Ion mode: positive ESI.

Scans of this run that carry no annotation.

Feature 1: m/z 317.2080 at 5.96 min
84.958 / 14 | 211.069 / 9 | 225.041 / 7 | 228.101 / 9 | 239.125 / 8 | 246.140 / 7 | 273.131 / 16 | 275.215 / 7 | 281.243 / 10 | 291.805 / 5 | 293.121 / 7 | 297.307 / 7 | 297.928 / 7 | 315.183 / 7 | 315.224 / 10 | 317.206 / 100

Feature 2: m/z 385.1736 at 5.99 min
90.065 / 31 | 133.065 / 33 | 196.075 / 35 | 218.040 / 46 | 240.166 / 37 | 243.018 / 42 | 245.078 / 38 | 245.132 / 58 | 249.022 / 33 | 250.151 / 54 | 285.182 / 31 | 319.186 / 42 | 320.113 / 42 | 329.060 / 58 | 337.210 / 100 | 342.211 / 50 | 349.148 / 33 | 355.209 / 44 | 359.227 / 60 | 360.238 / 54 | 361.231 / 54 | 383.270 / 33

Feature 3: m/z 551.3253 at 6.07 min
87.047 / 16 | 89.060 / 14 | 104.940 / 14 | 107.067 / 16 | 111.114 / 12 | 122.074 / 18 | 128.152 / 12 | 133.088 / 30 | 146.097 / 13 | 177.112 / 12 | 192.185 / 11 | 193.095 / 11 | 210.118 / 14 | 220.110 / 18 | 277.065 / 11 | 293.217 / 11 | 308.720 / 14 | 319.166 / 16 | 335.256 / 11 | 363.203 / 17 | 377.230 / 12 | 390.186 / 19 | 394.730 / 15 | 402.195 / 12 | 405.908 / 20 | 436.795 / 12 | 443.218 / 17 | 485.136 / 15 | 489.271 / 16 | 496.213 / 12 | 497.185 / 14 | 526.309 / 14 | 548.364 / 17 | 549.332 / 20 | 549.667 / 20 | 551.321 / 100

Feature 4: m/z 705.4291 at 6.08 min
102.065 / 9 | 123.004 / 7 | 124.082 / 8 | 133.084 / 7 | 167.106 / 8 | 171.062 / 8 | 235.126 / 6 | 262.185 / 8 | 265.162 / 6 | 288.176 / 7 | 307.101 / 8 | 319.184 / 7 | 343.232 / 6 | 381.220 / 6 | 407.193 / 9 | 441.773 / 7 | 449.200 / 6 | 451.012 / 6 | 453.338 / 9 | 479.248 / 7 | 490.323 / 6 | 508.662 / 7 | 542.314 / 10 | 578.089 / 6 | 584.836 / 7 | 605.841 / 6 | 616.354 / 7 | 642.366 / 8 | 643.260 / 7 | 644.012 / 15 | 682.816 / 6 | 685.082 / 8 | 695.448 / 8 | 702.422 / 10 | 703.434 / 14 | 705.421 / 100

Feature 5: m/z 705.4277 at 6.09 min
133.060 / 4 | 133.082 / 9 | 160.923 / 4 | 177.111 / 13 | 179.180 / 5 | 221.135 / 6 | 243.150 / 6 | 254.139 / 6 | 291.225 / 11 | 361.204 / 5 | 363.187 / 4 | 364.188 / 4 | 409.317 / 4 | 417.191 / 5 | 433.197 / 5 | 456.305 / 5 | 485.358 / 4 | 600.086 / 4 | 601.443 / 5 | 605.841 / 6 | 635.835 / 5 | 644.014 / 22 | 644.059 / 6 | 644.995 / 4 | 654.254 / 9 | 672.798 / 4 | 678.025 / 4 | 679.410 / 5 | 683.363 / 5 | 688.393 / 5 | 692.373 / 5 | 695.637 / 5 | 702.408 / 5 | 702.952 / 32 | 703.449 / 9 | 705.421 / 100

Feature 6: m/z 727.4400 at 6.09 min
85.101 / 7 | 117.058 / 10 | 175.092 / 9 | 209.114 / 7 | 243.195 / 10 | 245.071 / 7 | 265.165 / 11 | 291.236 / 6 | 297.072 / 7 | 302.023 / 6 | 331.195 / 6 | 358.200 / 7 | 362.262 / 8 | 362.982 / 7 | 384.235 / 7 | 385.179 / 28 | 393.972 / 7 | 439.167 / 6 | 445.034 / 6 | 495.257 / 6 | 520.189 / 6 | 520.341 / 6 | 527.672 / 7 | 547.284 / 8 | 592.995 / 7 | 593.815 / 6 | 661.388 / 11 | 682.073 / 9 | 694.445 / 7 | 695.632 / 6 | 724.443 / 10 | 724.477 / 12 | 724.953 / 26 | 725.033 / 6 | 725.461 / 17 | 727.430 / 100

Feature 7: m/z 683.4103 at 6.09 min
80.052 / 6 | 85.102 / 5 | 89.060 / 9 | 155.105 / 5 | 161.072 / 5 | 179.053 / 5 | 181.043 / 5 | 199.122 / 5 | 209.109 / 5 | 221.134 / 7 | 243.116 / 5 | 243.152 / 5 | 244.158 / 5 | 333.726 / 7 | 363.179 / 5 | 385.176 / 14 | 386.182 / 9 | 475.119 / 5 | 505.118 / 5 | 529.355 / 7 | 536.817 / 6 | 573.328 / 6 | 585.992 / 5 | 607.288 / 5 | 618.651 / 5 | 621.047 / 6 | 636.613 / 7 | 669.357 / 5 | 673.780 / 5 | 680.424 / 7 | 680.475 / 6 | 680.873 / 9 | 680.927 / 16 | 681.079 / 5 | 681.419 / 8 | 683.406 / 100

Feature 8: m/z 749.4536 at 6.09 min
95.051 / 10 | 113.064 / 8 | 134.087 / 8 | 149.095 / 7 | 177.093 / 10 | 216.099 / 7 | 230.142 / 8 | 247.142 / 7 | 259.078 / 9 | 279.105 / 8 | 287.179 / 11 | 315.156 / 9 | 339.672 / 8 | 359.217 / 6 | 373.159 / 7 | 399.274 / 6 | 458.924 / 8 | 472.771 / 9 | 486.324 / 7 | 525.065 / 6 | 535.227 / 7 | 563.313 / 7 | 572.228 / 6 | 622.743 / 7 | 649.934 / 9 | 651.335 / 6 | 685.367 / 6 | 698.247 / 7 | 707.407 / 9 | 710.465 / 8 | 738.953 / 10 | 745.975 / 7 | 746.969 / 27 | 747.364 / 9 | 747.472 / 16 | 749.444 / 100

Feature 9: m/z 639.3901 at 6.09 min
80.054 / 32 | 85.103 / 30 | 133.085 / 100 | 151.074 / 20 | 155.006 / 21 | 177.112 / 46 | 199.125 / 24 | 218.079 / 36 | 229.040 / 21 | 238.130 / 25 | 247.204 / 20 | 265.168 / 21 | 285.010 / 34 | 291.236 / 22 | 319.226 / 21 | 331.169 / 30 | 335.259 / 21 | 337.211 / 23 | 350.175 / 30 | 385.164 / 21 | 397.358 / 23 | 407.206 / 33 | 443.346 / 21 | 469.104 / 21 | 483.269 / 35 | 485.033 / 25 | 501.666 / 24 | 534.239 / 20 | 538.153 / 21 | 547.126 / 24 | 597.228 / 20 | 600.267 / 22 | 624.067 / 28 | 629.955 / 21 | 636.364 / 47 | 636.875 / 34

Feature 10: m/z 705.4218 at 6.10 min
89.066 / 5 | 124.084 / 11 | 127.072 / 5 | 133.086 / 12 | 146.097 / 5 | 163.118 / 5 | 177.111 / 6 | 190.111 / 7 | 221.145 / 16 | 227.131 / 6 | 232.120 / 6 | 278.095 / 4 | 288.016 / 6 | 289.061 / 6 | 297.164 / 6 | 301.143 / 5 | 319.261 / 5 | 375.209 / 7 | 383.211 / 7 | 385.173 / 9 | 385.226 / 5 | 404.235 / 4 | 414.044 / 5 | 512.013 / 5 | 519.215 / 5 | 551.331 / 5 | 551.513 / 5 | 595.345 / 7 | 639.219 / 6 | 688.317 / 6 | 691.471 / 5 | 694.425 / 6 | 702.407 / 7 | 702.939 / 30 | 703.441 / 18 | 705.423 / 100

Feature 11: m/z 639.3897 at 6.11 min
95.084 / 7 | 117.072 / 8 | 155.096 / 8 | 166.090 / 9 | 168.106 / 6 | 177.104 / 12 | 203.120 / 10 | 224.133 / 7 | 224.946 / 8 | 226.069 / 6 | 244.132 / 6 | 265.159 / 14 | 276.134 / 6 | 286.201 / 7 | 289.196 / 14 | 336.862 / 7 | 432.247 / 6 | 433.109 / 7 | 451.210 / 6 | 489.184 / 7 | 503.165 / 6 | 534.776 / 8 | 552.409 / 7 | 555.050 / 8 | 562.494 / 9 | 577.660 / 8 | 625.468 / 7 | 627.032 / 8 | 629.382 / 7 | 636.041 / 8 | 636.395 / 11 | 636.457 / 12 | 636.584 / 8 | 636.860 / 15 | 636.920 / 17 | 639.385 / 100

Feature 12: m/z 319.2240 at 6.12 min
89.060 / 9 | 149.129 / 6 | 210.918 / 5 | 213.005 / 6 | 226.085 / 6 | 237.026 / 4 | 241.988 / 6 | 249.106 / 6 | 253.119 / 6 | 271.197 / 5 | 273.095 / 8 | 274.147 / 7 | 275.097 / 4 | 295.180 / 4 | 296.698 / 14 | 300.218 / 6 | 307.709 / 11 | 312.970 / 5 | 315.013 / 4 | 317.121 / 6 | 319.226 / 100

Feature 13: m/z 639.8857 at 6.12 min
80.053 / 9 | 87.047 / 14 | 113.062 / 9 | 131.066 / 9 | 133.085 / 27 | 142.045 / 9 | 147.119 / 12 | 164.106 / 9 | 178.120 / 12 | 199.124 / 9 | 215.072 / 11 | 221.140 / 11 | 278.139 / 10 | 316.964 / 9 | 335.034 / 10 | 339.147 / 10 | 353.220 / 12 | 395.208 / 11 | 449.234 / 9 | 520.029 / 9 | 528.070 / 12 | 528.954 / 12 | 539.675 / 19 | 545.189 / 9 | 549.318 / 9 | 551.310 / 9 | 622.797 / 9 | 627.536 / 9 | 628.982 / 14 | 632.655 / 9 | 636.375 / 14 | 636.446 / 10 | 636.905 / 22 | 637.208 / 9 | 637.402 / 25 | 639.884 / 100

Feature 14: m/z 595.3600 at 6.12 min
89.061 / 7 | 117.093 / 6 | 133.086 / 12 | 144.081 / 7 | 152.149 / 6 | 159.101 / 6 | 175.139 / 10 | 188.101 / 7 | 201.043 / 6 | 207.004 / 9 | 213.997 / 8 | 247.108 / 9 | 260.081 / 7 | 321.130 / 6 | 331.175 / 16 | 335.289 / 7 | 342.730 / 7 | 344.958 / 6 | 375.147 / 6 | 385.156 / 8 | 451.203 / 9 | 461.006 / 7 | 477.113 / 6 | 502.940 / 6 | 559.302 / 6 | 560.293 / 6 | 562.582 / 8 | 562.692 / 7 | 569.244 / 6 | 584.891 / 6 | 585.285 / 6 | 592.333 / 14 | 593.300 / 9 | 593.347 / 13 | 593.378 / 12 | 595.359 / 100

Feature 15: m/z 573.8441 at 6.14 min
85.099 / 9 | 87.042 / 9 | 89.059 / 9 | 109.072 / 7 | 121.065 / 7 | 133.092 / 8 | 146.090 / 8 | 148.122 / 10 | 151.943 / 8 | 163.115 / 7 | 165.087 / 11 | 189.115 / 7 | 211.977 / 9 | 259.145 / 9 | 277.211 / 8 | 291.116 / 8 | 341.079 / 8 | 383.250 / 7 | 409.203 / 7 | 433.144 / 8 | 484.786 / 7 | 506.021 / 11 | 515.243 / 8 | 518.268 / 9 | 528.941 / 10 | 529.236 / 8 | 533.122 / 9 | 534.112 / 7 | 535.905 / 8 | 541.340 / 9 | 549.150 / 7 | 570.333 / 13 | 570.866 / 12 | 571.374 / 11 | 572.281 / 8 | 573.847 / 100

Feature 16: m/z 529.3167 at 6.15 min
85.101 / 3 | 109.102 / 3 | 113.062 / 3 | 133.090 / 3 | 136.916 / 3 | 142.096 / 3 | 144.062 / 4 | 163.031 / 3 | 169.025 / 3 | 177.108 / 3 | 189.039 / 4 | 191.024 / 4 | 201.149 / 4 | 215.995 / 3 | 218.149 / 3 | 219.124 / 4 | 227.121 / 5 | 251.079 / 3 | 262.118 / 4 | 291.184 / 3 | 301.156 / 4 | 320.228 / 4 | 358.234 / 4 | 371.197 / 3 | 373.216 / 3 | 394.905 / 3 | 403.012 / 3 | 432.075 / 3 | 437.938 / 3 | 487.326 / 4 | 493.266 / 4 | 503.814 / 4 | 518.824 / 4 | 526.315 / 7 | 527.351 / 5 | 529.316 / 100

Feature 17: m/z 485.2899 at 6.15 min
88.047 / 7 | 89.059 / 7 | 121.068 / 6 | 153.089 / 7 | 165.130 / 9 | 179.968 / 6 | 189.110 / 11 | 192.109 / 9 | 193.120 / 6 | 199.120 / 9 | 215.180 / 5 | 220.104 / 10 | 221.143 / 9 | 238.123 / 6 | 243.134 / 7 | 246.111 / 5 | 263.127 / 6 | 271.151 / 8 | 313.199 / 7 | 323.259 / 7 | 330.253 / 6 | 355.200 / 7 | 380.944 / 5 | 387.185 / 6 | 409.165 / 9 | 421.044 / 6 | 436.230 / 7 | 443.150 / 6 | 464.718 / 9 | 474.283 / 7 | 482.279 / 16 | 482.405 / 8 | 482.811 / 9 | 483.270 / 6 | 483.337 / 10 | 485.287 / 100

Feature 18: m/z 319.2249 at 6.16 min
133.065 / 2 | 189.025 / 3 | 231.130 / 3 | 249.129 / 2 | 284.130 / 2 | 295.684 / 2 | 296.703 / 2 | 297.712 / 4 | 319.224 / 100

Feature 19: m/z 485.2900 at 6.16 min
89.059 / 8 | 93.069 / 7 | 105.067 / 5 | 121.061 / 7 | 124.081 / 5 | 146.094 / 6 | 155.100 / 13 | 162.102 / 6 | 165.091 / 5 | 167.090 / 6 | 177.110 / 6 | 187.025 / 5 | 188.106 / 5 | 189.046 / 4 | 195.133 / 7 | 211.147 / 4 | 243.124 / 7 | 246.060 / 4 | 246.879 / 5 | 257.132 / 5 | 259.071 / 6 | 261.214 / 6 | 269.152 / 6 | 290.172 / 7 | 301.042 / 4 | 321.132 / 8 | 329.237 / 7 | 353.178 / 5 | 395.227 / 5 | 411.214 / 5 | 411.738 / 6 | 419.190 / 5 | 436.241 / 5 | 482.291 / 9 | 482.777 / 7 | 485.290 / 100

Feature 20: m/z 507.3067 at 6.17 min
89.058 / 4 | 124.082 / 4 | 127.143 / 4 | 133.087 / 7 | 145.092 / 3 | 165.095 / 4 | 167.109 / 3 | 183.129 / 3 | 226.086 / 3 | 251.134 / 5 | 263.106 / 3 | 271.150 / 3 | 289.181 / 4 | 296.983 / 3 | 319.247 / 3 | 346.205 / 4 | 370.210 / 4 | 371.211 / 3 | 378.767 / 5 | 403.292 / 3 | 407.881 / 3 | 439.186 / 3 | 449.215 / 3 | 463.237 / 3 | 466.218 / 3 | 471.360 / 4 | 474.299 / 5 | 484.232 / 4 | 495.284 / 3 | 496.278 / 9 | 496.817 / 4 | 504.291 / 3 | 504.790 / 3 | 505.286 / 12 | 505.336 / 4 | 507.305 / 100

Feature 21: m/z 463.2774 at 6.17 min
85.103 / 4 | 89.056 / 2 | 111.074 / 2 | 133.087 / 9 | 136.004 / 3 | 144.074 / 3 | 177.111 / 3 | 191.110 / 2 | 210.119 / 6 | 296.009 / 2 | 303.134 / 2 | 316.071 / 4 | 319.221 / 3 | 343.278 / 2 | 353.255 / 3 | 358.285 / 2 | 376.267 / 2 | 385.307 / 3 | 397.176 / 2 | 403.715 / 2 | 406.191 / 2 | 415.180 / 4 | 415.256 / 2 | 416.188 / 3 | 420.177 / 3 | 420.232 / 3 | 433.190 / 3 | 448.994 / 3 | 451.195 / 3 | 456.205 / 4 | 457.220 / 2 | 460.273 / 2 | 460.345 / 2 | 461.286 / 3 | 461.370 / 2 | 463.278 / 100

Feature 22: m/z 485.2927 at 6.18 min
107.071 / 3 | 121.069 / 4 | 123.865 / 5 | 133.083 / 10 | 147.079 / 4 | 151.111 / 3 | 165.095 / 5 | 189.050 / 4 | 192.146 / 3 | 227.130 / 3 | 247.193 / 3 | 258.979 / 3 | 265.095 / 3 | 273.179 / 4 | 277.003 / 5 | 287.878 / 3 | 340.935 / 4 | 344.111 / 3 | 363.166 / 5 | 375.197 / 4 | 379.274 / 3 | 395.217 / 8 | 395.272 / 3 | 411.745 / 4 | 413.223 / 3 | 414.903 / 3 | 419.000 / 3 | 432.214 / 3 | 433.655 / 5 | 438.103 / 3 | 450.331 / 3 | 469.337 / 4 | 474.298 / 4 | 481.285 / 3 | 482.784 / 9 | 485.291 / 100

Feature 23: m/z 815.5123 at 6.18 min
89.060 / 1 | 119.087 / 2 | 134.091 / 2 | 149.108 / 1 | 243.125 / 2 | 271.159 / 2 | 289.024 / 2 | 319.211 / 1 | 325.028 / 1 | 360.195 / 1 | 367.948 / 1 | 375.197 / 1 | 385.250 / 1 | 419.101 / 2 | 462.293 / 1 | 468.255 / 2 | 479.238 / 3 | 485.013 / 1 | 509.535 / 2 | 537.376 / 1 | 539.605 / 2 | 549.182 / 1 | 595.327 / 2 | 597.495 / 1 | 624.765 / 2 | 628.008 / 2 | 639.376 / 1 | 672.711 / 2 | 729.417 / 5 | 739.741 / 2 | 743.435 / 2 | 754.434 / 2 | 767.357 / 2 | 798.477 / 1 | 813.450 / 2 | 815.517 / 100

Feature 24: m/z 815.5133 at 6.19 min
145.066 / 2 | 238.103 / 2 | 242.282 / 1 | 265.148 / 1 | 276.094 / 1 | 287.141 / 2 | 309.109 / 1 | 347.171 / 1 | 356.207 / 1 | 357.200 / 1 | 361.118 / 1 | 372.242 / 1 | 375.202 / 2 | 433.193 / 1 | 481.290 / 1 | 523.370 / 1 | 542.290 / 1 | 551.315 / 2 | 666.785 / 1 | 701.015 / 1 | 710.801 / 1 | 727.297 / 1 | 729.414 / 6 | 733.251 / 1 | 739.105 / 1 | 748.377 / 1 | 754.549 / 1 | 767.882 / 1 | 772.966 / 1 | 776.127 / 1 | 779.452 / 1 | 811.546 / 3 | 812.422 / 1 | 812.553 / 2 | 813.509 / 1 | 815.513 / 100

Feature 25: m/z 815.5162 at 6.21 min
132.983 / 1 | 137.053 / 2 | 174.139 / 1 | 177.131 / 2 | 198.895 / 2 | 200.088 / 2 | 202.101 / 1 | 238.140 / 2 | 271.146 / 2 | 277.100 / 2 | 292.234 / 2 | 306.819 / 2 | 347.179 / 2 | 367.208 / 2 | 372.249 / 2 | 397.223 / 2 | 398.254 / 2 | 433.226 / 1 | 453.312 / 2 | 471.338 / 1 | 475.158 / 1 | 511.234 / 2 | 515.650 / 2 | 517.361 / 2 | 522.277 / 1 | 523.265 / 2 | 647.062 / 1 | 677.422 / 2 | 681.536 / 1 | 712.672 / 1 | 729.394 / 5 | 730.454 / 2 | 770.885 / 2 | 801.891 / 1 | 811.565 / 3 | 815.513 / 100

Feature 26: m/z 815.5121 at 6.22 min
155.064 / 2 | 157.084 / 2 | 171.057 / 4 | 173.053 / 2 | 199.095 / 3 | 199.157 / 2 | 212.004 / 2 | 243.123 / 2 | 257.132 / 2 | 266.972 / 2 | 291.207 / 2 | 337.923 / 2 | 363.931 / 3 | 367.169 / 2 | 374.209 / 2 | 385.245 / 2 | 431.059 / 3 | 495.237 / 2 | 511.163 / 2 | 546.467 / 2 | 588.322 / 2 | 617.158 / 2 | 627.896 / 2 | 643.719 / 2 | 645.886 / 2 | 663.363 / 2 | 685.017 / 2 | 729.394 / 3 | 745.089 / 2 | 785.363 / 3 | 793.655 / 3 | 794.330 / 2 | 811.484 / 2 | 812.463 / 2 | 812.540 / 2 | 815.516 / 100

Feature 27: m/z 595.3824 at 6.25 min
103.039 / 3 | 171.061 / 9 | 175.095 / 3 | 180.142 / 5 | 183.137 / 3 | 184.073 / 3 | 277.210 / 2 | 279.234 / 3 | 281.245 / 2 | 282.919 / 3 | 283.159 / 4 | 304.110 / 3 | 326.292 / 2 | 330.818 / 2 | 332.870 / 4 | 335.192 / 3 | 335.260 / 4 | 347.158 / 3 | 353.240 / 2 | 371.217 / 2 | 388.678 / 3 | 407.950 / 3 | 413.230 / 2 | 441.170 / 4 | 471.083 / 4 | 488.768 / 3 | 509.266 / 6 | 510.268 / 2 | 525.328 / 4 | 527.114 / 3 | 543.036 / 4 | 557.342 / 2 | 592.349 / 3 | 593.060 / 4 | 593.380 / 2 | 595.383 / 100

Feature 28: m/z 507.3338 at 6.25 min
83.013 / 4 | 99.987 / 3 | 120.963 / 5 | 121.101 / 4 | 137.058 / 4 | 201.145 / 3 | 227.120 / 4 | 233.091 / 3 | 238.122 / 3 | 245.070 / 3 | 277.181 / 5 | 289.150 / 3 | 289.185 / 6 | 301.156 / 4 | 302.983 / 4 | 345.093 / 6 | 351.183 / 6 | 383.033 / 4 | 385.020 / 6 | 389.167 / 4 | 397.263 / 4 | 411.324 / 3 | 421.219 / 7 | 427.279 / 3 | 433.238 / 4 | 435.186 / 4 | 456.220 / 7 | 483.783 / 6 | 489.184 / 4 | 493.114 / 4 | 504.794 / 5 | 505.106 / 3 | 505.194 / 5 | 505.308 / 4 | 505.418 / 4 | 507.327 / 100

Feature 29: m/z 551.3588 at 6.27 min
136.912 / 5 | 155.062 / 3 | 177.108 / 6 | 185.132 / 2 | 215.084 / 2 | 241.140 / 4 | 254.970 / 3 | 313.096 / 3 | 325.140 / 3 | 329.090 / 3 | 337.242 / 2 | 350.694 / 2 | 351.259 / 2 | 373.049 / 3 | 375.194 / 3 | 404.032 / 4 | 404.268 / 4 | 425.237 / 3 | 439.434 / 4 | 447.196 / 3 | 449.026 / 3 | 451.657 / 4 | 453.210 / 3 | 478.739 / 3 | 503.228 / 4 | 505.128 / 3 | 514.243 / 3 | 531.181 / 2 | 531.328 / 3 | 532.291 / 2 | 548.319 / 3 | 548.359 / 5 | 548.616 / 3 | 549.317 / 5 | 549.383 / 5 | 551.353 / 100

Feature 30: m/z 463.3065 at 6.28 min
107.045 / 6 | 121.064 / 6 | 133.063 / 5 | 138.049 / 7 | 189.080 / 6 | 199.094 / 6 | 202.012 / 6 | 214.151 / 6 | 231.053 / 10 | 263.127 / 6 | 312.256 / 5 | 315.178 / 9 | 332.067 / 7 | 357.987 / 9 | 363.182 / 5 | 377.214 / 7 | 394.207 / 8 | 397.179 / 10 | 397.317 / 5 | 398.176 / 7 | 399.727 / 5 | 419.210 / 5 | 419.327 / 6 | 425.218 / 5 | 425.307 / 5 | 427.350 / 5 | 431.655 / 6 | 433.157 / 5 | 436.195 / 8 | 437.183 / 8 | 442.297 / 5 | 444.391 / 5 | 445.501 / 6 | 463.301 / 100

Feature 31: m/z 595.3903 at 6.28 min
174.054 / 31 | 188.070 / 30 | 211.109 / 32 | 249.149 / 41 | 265.134 / 22 | 282.090 / 26 | 293.165 / 28 | 299.170 / 42 | 300.963 / 28 | 307.124 / 22 | 331.220 / 34 | 336.072 / 28 | 381.103 / 28 | 393.153 / 31 | 393.202 / 26 | 406.312 / 26 | 413.350 / 30 | 423.244 / 23 | 430.761 / 34 | 439.225 / 30 | 451.092 / 23 | 451.129 / 22 | 452.179 / 32 | 462.765 / 28 | 470.541 / 41 | 491.126 / 32 | 497.234 / 26 | 513.265 / 35 | 537.998 / 32 | 560.337 / 23 | 575.365 / 35 | 577.376 / 32 | 584.121 / 24 | 592.437 / 36 | 593.360 / 100

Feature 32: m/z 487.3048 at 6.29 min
121.060 / 8 | 133.099 / 7 | 152.939 / 9 | 155.109 / 6 | 159.120 / 7 | 177.115 / 6 | 185.042 / 7 | 189.113 / 8 | 193.101 / 7 | 207.108 / 16 | 231.143 / 8 | 319.221 / 8 | 320.167 / 9 | 353.203 / 7 | 353.259 / 7 | 354.213 / 7 | 381.248 / 9 | 392.270 / 7 | 395.139 / 8 | 434.187 / 7 | 434.245 / 11 | 435.223 / 6 | 435.704 / 6 | 438.184 / 6 | 443.035 / 8 | 449.667 / 7 | 449.709 / 7 | 469.072 / 7 | 471.306 / 8 | 472.168 / 7 | 485.023 / 6 | 485.292 / 13 | 485.338 / 10 | 485.373 / 9 | 485.792 / 41 | 487.305 / 100

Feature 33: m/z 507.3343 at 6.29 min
131.087 / 7 | 139.111 / 6 | 145.100 / 7 | 157.124 / 7 | 187.003 / 6 | 188.930 / 6 | 198.135 / 9 | 213.114 / 6 | 223.134 / 8 | 225.038 / 6 | 243.122 / 6 | 279.225 / 11 | 280.146 / 6 | 282.171 / 9 | 293.199 / 7 | 319.226 / 10 | 353.248 / 7 | 364.114 / 11 | 371.209 / 6 | 381.193 / 5 | 415.187 / 7 | 419.223 / 6 | 435.717 / 8 | 436.026 / 7 | 446.157 / 7 | 447.222 / 8 | 451.278 / 5 | 485.026 / 7 | 487.278 / 11 | 487.349 / 7 | 498.333 / 5 | 504.358 / 7 | 504.798 / 5 | 505.292 / 5 | 505.317 / 6 | 507.335 / 100

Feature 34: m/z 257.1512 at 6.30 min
85.101 / 88 | 111.080 / 62 | 131.087 / 72 | 137.103 / 53 | 173.132 / 78 | 181.067 / 97 | 186.129 / 50 | 187.144 / 66 | 213.087 / 100 | 221.217 / 84

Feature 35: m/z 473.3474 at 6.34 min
121.063 / 10 | 154.127 / 6 | 157.120 / 7 | 184.061 / 6 | 192.102 / 4 | 216.110 / 6 | 216.178 / 5 | 222.190 / 4 | 267.076 / 6 | 295.085 / 7 | 297.314 / 7 | 303.967 / 6 | 304.202 / 8 | 321.134 / 4 | 350.004 / 6 | 370.205 / 8 | 388.126 / 7 | 390.282 / 5 | 393.196 / 6 | 394.166 / 5 | 396.043 / 6 | 398.015 / 5 | 402.124 / 5 | 412.376 / 5 | 415.182 / 5 | 418.210 / 4 | 427.361 / 6 | 428.954 / 5 | 429.214 / 5 | 429.344 / 7 | 445.713 / 8 | 447.203 / 6 | 470.279 / 7 | 470.306 / 9 | 471.341 / 12 | 473.343 / 100

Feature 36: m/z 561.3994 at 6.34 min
170.973 / 5 | 195.136 / 5 | 225.041 / 6 | 252.934 / 6 | 256.865 / 5 | 260.960 / 7 | 261.096 / 7 | 284.020 / 5 | 299.076 / 9 | 300.943 / 9 | 316.996 / 10 | 329.097 / 19 | 335.030 / 9 | 395.189 / 8 | 416.178 / 7 | 428.990 / 6 | 452.314 / 7 | 456.197 / 10 | 469.338 / 6 | 475.167 / 5 | 499.256 / 6 | 540.360 / 7 | 542.314 / 7 | 559.849 / 6 | 561.398 / 100

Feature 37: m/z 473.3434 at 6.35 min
111.130 / 8 | 130.070 / 9 | 145.087 / 7 | 147.115 / 8 | 151.149 / 13 | 165.089 / 7 | 175.101 / 7 | 176.149 / 6 | 180.133 / 6 | 202.130 / 6 | 225.088 / 6 | 229.160 / 6 | 299.165 / 8 | 301.109 / 7 | 309.973 / 14 | 329.282 / 6 | 329.698 / 6 | 354.252 / 6 | 359.057 / 7 | 366.167 / 12 | 374.221 / 6 | 393.194 / 6 | 399.284 / 8 | 427.309 / 7 | 437.009 / 6 | 442.534 / 7 | 445.995 / 7 | 451.283 / 10 | 464.310 / 7 | 465.327 / 8 | 467.744 / 6 | 470.333 / 6 | 470.787 / 7 | 471.340 / 15 | 471.384 / 8 | 473.341 / 100

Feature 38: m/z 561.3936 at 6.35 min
123.116 / 6 | 125.097 / 6 | 133.089 / 4 | 135.115 / 5 | 152.103 / 7 | 183.103 / 5 | 193.157 / 6 | 194.928 / 4 | 209.083 / 4 | 229.109 / 4 | 264.900 / 5 | 344.920 / 5 | 363.997 / 6 | 368.167 / 6 | 374.990 / 4 | 390.236 / 4 | 401.202 / 4 | 410.219 / 4 | 434.204 / 4 | 439.326 / 4 | 482.323 / 4 | 489.219 / 4 | 494.986 / 4 | 500.141 / 4 | 503.231 / 4 | 509.663 / 5 | 524.212 / 7 | 526.303 / 6 | 537.996 / 6 | 542.281 / 6 | 543.437 / 4 | 550.372 / 4 | 558.337 / 6 | 558.829 / 7 | 559.348 / 8 | 561.399 / 100

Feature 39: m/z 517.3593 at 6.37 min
119.077 / 51 | 121.101 / 70 | 129.988 / 40 | 140.112 / 56 | 167.067 / 53 | 219.107 / 77 | 219.222 / 47 | 234.998 / 72 | 239.237 / 63 | 250.943 / 44 | 258.955 / 53 | 261.223 / 40 | 319.133 / 44 | 334.238 / 51 | 355.033 / 70 | 356.214 / 51 | 365.174 / 56 | 369.066 / 44 | 373.219 / 49 | 384.940 / 42 | 398.174 / 47 | 411.209 / 40 | 411.972 / 60 | 422.992 / 49 | 426.341 / 47 | 429.007 / 65 | 429.205 / 86 | 447.222 / 67 | 447.697 / 56 | 460.737 / 77 | 467.319 / 40 | 498.355 / 47 | 514.304 / 47 | 515.238 / 49 | 515.332 / 53 | 515.366 / 100

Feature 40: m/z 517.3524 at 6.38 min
99.101 / 38 | 99.988 / 40 | 107.086 / 42 | 125.094 / 40 | 139.001 / 62 | 169.081 / 73 | 172.091 / 54 | 250.101 / 42 | 252.996 / 38 | 253.208 / 42 | 254.142 / 73 | 276.031 / 38 | 349.081 / 44 | 355.224 / 54 | 358.873 / 46 | 367.034 / 46 | 380.685 / 40 | 396.166 / 38 | 419.223 / 38 | 429.984 / 42 | 436.531 / 48 | 450.124 / 44 | 451.976 / 50 | 455.207 / 52 | 467.082 / 56 | 471.017 / 46 | 474.338 / 42 | 480.752 / 40 | 486.691 / 50 | 495.484 / 62 | 496.014 / 44 | 498.371 / 63 | 499.287 / 50 | 514.303 / 100 | 515.331 / 40 | 515.368 / 50
